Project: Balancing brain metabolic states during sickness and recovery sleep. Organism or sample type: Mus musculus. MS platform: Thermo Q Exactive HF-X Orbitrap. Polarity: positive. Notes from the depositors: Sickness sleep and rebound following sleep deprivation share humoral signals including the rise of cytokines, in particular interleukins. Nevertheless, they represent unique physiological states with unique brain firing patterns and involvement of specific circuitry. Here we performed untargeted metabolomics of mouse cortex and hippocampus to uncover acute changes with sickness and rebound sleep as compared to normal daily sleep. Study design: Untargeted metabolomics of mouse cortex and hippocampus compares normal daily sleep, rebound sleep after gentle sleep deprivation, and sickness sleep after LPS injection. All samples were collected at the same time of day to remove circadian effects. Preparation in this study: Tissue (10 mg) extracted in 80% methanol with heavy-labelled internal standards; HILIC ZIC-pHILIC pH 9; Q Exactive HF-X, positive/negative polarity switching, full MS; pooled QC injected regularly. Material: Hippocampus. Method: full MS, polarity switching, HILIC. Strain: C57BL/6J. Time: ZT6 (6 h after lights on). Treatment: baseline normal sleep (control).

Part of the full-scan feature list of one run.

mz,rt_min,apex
175.071,6.33,1.2e6
270.085,6.33,4.7e5
110.035,6.33,4.6e5
480.175,6.33,3.5e5
212.090,6.35,1.0e6
339.163,6.35,5.4e5
190.107,6.36,2.8e6
138.055,6.36,2.2e6
133.032,6.36,1.5e6
132.104,6.36,4.9e5
213.123,6.36,2.7e5
408.202,6.36,2.6e5
173.092,6.38,4.2e5
137.059,6.40,3.0e5
424.152,6.42,4.9e5
194.048,6.42,3.7e5
352.123,6.42,3.3e5
356.116,6.44,3.1e5
248.149,6.46,3.7e6
392.148,6.46,5.7e5
400.244,6.46,2.4e5
156.056,6.50,7.0e5
123.066,6.51,2.4e6
98.071,6.51,2.3e6
140.082,6.51,2.0e6
137.082,6.51,1.7e6
155.075,6.51,1.7e6
179.093,6.51,1.6e6
126.066,6.51,1.4e6
165.077,6.51,1.2e6
122.071,6.51,1.2e6
217.119,6.51,1.1e6
175.098,6.51,9.9e5
202.109,6.51,9.7e5
149.082,6.51,9.5e5
163.098,6.51,9.2e5
268.104,6.51,8.5e5
188.093,6.51,8.2e5
152.082,6.51,8.0e5
164.093,6.51,7.2e5
